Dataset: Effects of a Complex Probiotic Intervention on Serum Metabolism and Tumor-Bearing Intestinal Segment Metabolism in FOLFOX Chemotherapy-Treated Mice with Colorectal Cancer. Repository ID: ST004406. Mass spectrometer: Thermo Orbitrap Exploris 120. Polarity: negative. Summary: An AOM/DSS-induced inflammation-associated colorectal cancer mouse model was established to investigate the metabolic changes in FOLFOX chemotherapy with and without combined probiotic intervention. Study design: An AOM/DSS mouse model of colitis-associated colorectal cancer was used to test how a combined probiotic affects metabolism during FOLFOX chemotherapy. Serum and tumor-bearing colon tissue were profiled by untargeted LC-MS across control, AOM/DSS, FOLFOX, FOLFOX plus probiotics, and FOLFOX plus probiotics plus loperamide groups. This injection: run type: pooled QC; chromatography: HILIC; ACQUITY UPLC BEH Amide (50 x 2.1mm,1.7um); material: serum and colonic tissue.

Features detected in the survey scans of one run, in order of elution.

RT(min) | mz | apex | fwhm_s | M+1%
1.25 | 248.979 | 1.2e5 | 18 | -
1.25 | 804.665 | 1.1e5 | 7 | -
1.25 | 357.980 | 1.0e5 | 6 | -
1.25 | 844.311 | 9.2e4 | 5 | -
1.25 | 678.994 | 9.1e4 | 5 | -
1.25 | 624.659 | 8.8e4 | 12 | -
1.25 | 983.661 | 8.3e4 | 5 | -
1.25 | 261.018 | 8.2e4 | 9 | -
1.26 | 1050.015 | 5.8e5 | 31 | -
1.26 | 694.664 | 4.7e5 | 31 | -
1.26 | 498.989 | 3.1e5 | 11 | -
1.26 | 1053.009 | 2.8e5 | 32 | -
1.26 | 202.107 | 2.0e5 | 6 | -
1.26 | 802.668 | 2.0e5 | 31 | -
1.26 | 640.330 | 1.5e5 | 29 | -
1.26 | 604.994 | 1.5e5 | 20 | -
1.26 | 553.323 | 1.5e5 | 19 | -
1.26 | 676.331 | 1.4e5 | 19 | -
1.26 | 623.328 | 1.4e5 | 17 | -
1.26 | 781.671 | 1.4e5 | 10 | -
1.26 | 1186.018 | 1.3e5 | 18 | -
1.26 | 130.889 | 1.2e5 | 20 | -
1.26 | 728.002 | 1.2e5 | 5 | -
1.26 | 730.665 | 1.2e5 | 20 | -
1.26 | 108.919 | 1.1e5 | 5 | -
1.26 | 233.024 | 1.1e5 | 10 | -
1.26 | 481.322 | 1.1e5 | 10 | -
1.26 | 407.987 | 1.1e5 | 7 | -
1.26 | 331.478 | 1.1e5 | 11 | -
1.26 | 604.329 | 1.0e5 | 9 | -
1.26 | 781.006 | 1.0e5 | 10 | -
1.26 | 128.891 | 1.0e5 | 14 | -
1.26 | 657.332 | 1.0e5 | 5 | -
1.26 | 445.319 | 1.0e5 | 5 | -
1.26 | 1034.677 | 9.2e4 | 4 | -
1.27 | 695.330 | 4.7e5 | 31 | 25
1.27 | 839.334 | 4.7e5 | 30 | -
1.27 | 500.321 | 2.0e5 | 12 | -
1.27 | 834.675 | 1.9e5 | 24 | -
1.27 | 1048.017 | 1.8e5 | 31 | -
1.27 | 517.322 | 1.6e5 | 19 | -
1.27 | 785.998 | 1.5e5 | 31 | 106
1.27 | 675.665 | 1.4e5 | 27 | -
1.27 | 588.658 | 1.3e5 | 15 | -
1.27 | 767.998 | 1.0e5 | 11 | -
1.27 | 587.328 | 1.0e5 | 6 | -
1.27 | 819.003 | 9.6e4 | 12 | -
1.28 | 514.282 | 3.0e5 | 11 | 28
1.28 | 499.654 | 2.8e5 | 21 | -
1.28 | 676.997 | 2.0e5 | 9 | -
1.28 | 658.663 | 1.8e5 | 29 | -
1.28 | 157.027 | 1.6e5 | 5 | -
1.28 | 942.677 | 1.6e5 | 29 | -
1.28 | 623.993 | 1.3e5 | 21 | -
1.28 | 678.328 | 1.3e5 | 20 | -
1.29 | 293.053 | 2.9e5 | 6 | -
1.29 | 784.501 | 1.9e5 | 29 | -
1.29 | 295.050 | 1.1e5 | 3 | -
1.30 | 257.077 | 4.8e5 | 6 | -
1.30 | 292.069 | 1.9e5 | 6 | -
1.30 | 837.671 | 1.6e5 | 21 | -
1.30 | 1092.760 | 8.5e4 | 5 | -
1.31 | 1037.007 | 1.3e5 | 15 | -
1.31 | 606.992 | 1.0e5 | 18 | -
1.31 | 729.335 | 7.7e4 | 5 | -
1.33 | 323.088 | 1.2e5 | 4 | -
1.33 | 982.337 | 1.1e5 | 10 | -
1.33 | 1063.762 | 1.0e5 | 10 | -
1.34 | 732.994 | 1.3e5 | 24 | -
1.35 | 657.998 | 1.2e5 | 18 | -
1.35 | 1009.264 | 1.1e5 | 7 | -
1.35 | 1107.512 | 9.8e4 | 9 | -
1.35 | 661.326 | 9.2e4 | 5 | -
1.36 | 1014.013 | 3.6e5 | 30 | -
1.36 | 678.994 | 1.0e5 | 3 | -
1.36 | 426.986 | 9.0e4 | 3 | -
1.37 | 125.946 | 2.1e5 | 31 | -
1.37 | 1171.268 | 1.7e5 | 28 | -
1.37 | 876.667 | 1.2e5 | 15 | -
1.37 | 1034.010 | 1.0e5 | 11 | -
1.37 | 1146.763 | 9.2e4 | 5 | -
1.37 | 1174.264 | 8.3e4 | 9 | -
1.38 | 229.047 | 1.0e6 | 9 | -
1.38 | 1010.760 | 2.2e5 | 25 | -
1.38 | 1157.021 | 1.4e5 | 12 | -
1.38 | 931.505 | 8.7e4 | 5 | -
1.38 | 121.943 | 7.3e4 | 5 | -
1.39 | 905.255 | 1.8e5 | 25 | -
1.39 | 948.502 | 1.5e5 | 23 | 59
1.39 | 916.009 | 1.4e5 | 15 | -
1.39 | 819.670 | 1.2e5 | 21 | -
1.40 | 1078.013 | 2.8e5 | 27 | -
1.40 | 902.759 | 1.6e5 | 27 | -
1.40 | 1187.014 | 1.1e5 | 9 | -
1.40 | 1133.012 | 9.7e4 | 9 | -
1.40 | 1108.008 | 9.3e4 | 6 | -
1.41 | 1033.678 | 3.3e5 | 30 | -
1.41 | 945.256 | 2.8e5 | 29 | -
1.41 | 944.258 | 2.3e5 | 30 | -
1.41 | 1013.009 | 1.2e5 | 19 | -
1.41 | 201.034 | 7.8e4 | 3 | -
1.42 | 1033.013 | 3.0e5 | 30 | -
1.42 | 731.498 | 2.0e5 | 29 | -
1.42 | 123.949 | 2.0e5 | 31 | -
1.42 | 838.252 | 1.3e5 | 9 | -
1.42 | 1065.761 | 1.2e5 | 13 | -
1.42 | 873.669 | 1.1e5 | 6 | -
1.42 | 1024.015 | 8.2e4 | 7 | 103
1.44 | 893.002 | 1.1e5 | 17 | -
1.44 | 497.299 | 9.3e4 | 5 | -
1.44 | 182.003 | 8.6e4 | 13 | -
1.45 | 944.009 | 8.7e5 | 30 | 85
1.45 | 809.534 | 3.1e5 | 13 | 50
1.45 | 977.347 | 2.3e5 | 30 | -
1.45 | 916.509 | 2.0e5 | 30 | 108
1.45 | 783.503 | 1.7e5 | 29 | -
1.45 | 498.291 | 1.6e5 | 10 | -
1.45 | 1064.264 | 1.4e5 | 28 | -
1.45 | 692.001 | 1.3e5 | 18 | -
1.45 | 981.672 | 1.2e5 | 19 | -
1.46 | 231.044 | 3.4e5 | 10 | -
1.46 | 943.758 | 2.5e5 | 28 | -
1.46 | 891.505 | 1.9e5 | 21 | -
1.46 | 1185.017 | 1.8e5 | 28 | -
1.46 | 460.318 | 1.6e5 | 11 | -
1.46 | 1049.513 | 1.3e5 | 21 | -
1.46 | 313.237 | 1.1e5 | 7 | -
1.46 | 182.949 | 1.0e5 | 14 | -
1.46 | 303.232 | 9.1e4 | 6 | -
1.46 | 230.051 | 8.7e4 | 6 | -
1.47 | 837.565 | 7.1e5 | 13 | -
1.47 | 162.838 | 6.2e5 | 3 | -
1.47 | 160.841 | 5.9e5 | 3 | -
1.47 | 1016.676 | 4.3e5 | 30 | -
1.47 | 942.510 | 4.1e5 | 29 | 136
1.47 | 873.338 | 3.6e5 | 30 | -
1.47 | 1049.349 | 3.3e5 | 30 | -
1.47 | 1018.008 | 3.3e5 | 30 | -
1.47 | 496.295 | 2.7e5 | 9 | -
1.47 | 729.999 | 2.7e5 | 30 | 72
1.47 | 931.756 | 2.6e5 | 22 | 80
1.47 | 1018.673 | 2.6e5 | 25 | -
1.47 | 1054.675 | 2.5e5 | 30 | -
1.47 | 1032.346 | 2.4e5 | 30 | -
1.47 | 983.338 | 2.0e5 | 30 | -
1.47 | 919.005 | 1.8e5 | 29 | 90
1.47 | 1051.511 | 1.7e5 | 25 | -
1.47 | 946.752 | 1.7e5 | 30 | -
1.47 | 1019.339 | 1.7e5 | 30 | -
1.47 | 899.553 | 1.7e5 | 13 | -
1.47 | 1013.259 | 1.6e5 | 10 | -
1.47 | 1009.762 | 1.5e5 | 27 | -
1.47 | 1103.518 | 1.5e5 | 20 | -
1.47 | 866.597 | 1.3e5 | 13 | -
1.47 | 1091.267 | 1.2e5 | 13 | -
1.47 | 1102.517 | 1.1e5 | 8 | -
1.47 | 924.344 | 1.1e5 | 16 | -
1.47 | 982.339 | 9.2e4 | 5 | -
1.47 | 518.279 | 8.5e4 | 8 | -
1.47 | 553.989 | 8.5e4 | 5 | -
1.48 | 947.004 | 4.5e5 | 30 | -
1.48 | 551.992 | 1.9e5 | 21 | -
1.48 | 163.039 | 1.8e5 | 14 | -
1.48 | 1173.265 | 1.7e5 | 29 | 87
1.48 | 1157.518 | 1.7e5 | 27 | 109
1.48 | 785.499 | 1.5e5 | 29 | -
1.48 | 1159.016 | 1.4e5 | 29 | -
1.48 | 976.682 | 1.4e5 | 13 | -
1.48 | 865.595 | 1.3e5 | 12 | -
1.48 | 494.279 | 1.1e5 | 8 | -
1.48 | 551.326 | 1.1e5 | 5 | -
1.48 | 729.334 | 8.1e4 | 5 | -
1.49 | 1078.513 | 2.6e5 | 22 | -
1.49 | 1145.266 | 1.7e5 | 21 | 97
1.49 | 606.326 | 1.4e5 | 18 | -
1.49 | 287.089 | 1.3e5 | 5 | -
1.49 | 1156.519 | 1.1e5 | 5 | -
1.49 | 770.750 | 1.1e5 | 11 | 88
1.49 | 1047.352 | 1.0e5 | 6 | -
1.50 | 838.568 | 4.1e5 | 13 | -
1.50 | 1105.014 | 2.7e5 | 24 | -
1.50 | 196.047 | 2.7e5 | 5 | -
1.50 | 944.674 | 2.3e5 | 29 | -
1.50 | 915.515 | 1.6e5 | 21 | -
1.50 | 1185.516 | 1.4e5 | 23 | -
1.50 | 917.755 | 1.0e5 | 7 | -
1.50 | 821.000 | 9.8e4 | 7 | -
1.50 | 301.042 | 9.5e4 | 9 | -
1.50 | 339.209 | 9.0e4 | 11 | -
1.51 | 158.033 | 1.6e6 | 5 | -
1.51 | 140.009 | 1.1e6 | 5 | -
1.51 | 979.344 | 4.0e5 | 31 | -
1.51 | 783.669 | 2.8e5 | 23 | -
1.51 | 869.621 | 2.5e5 | 13 | 47
1.51 | 890.506 | 2.0e5 | 11 | -
1.51 | 1146.265 | 1.8e5 | 27 | -
1.51 | 1078.262 | 1.7e5 | 3 | -
1.51 | 919.503 | 1.6e5 | 30 | -
1.51 | 93.511 | 1.6e5 | 12 | -
1.51 | 1106.513 | 1.6e5 | 23 | -
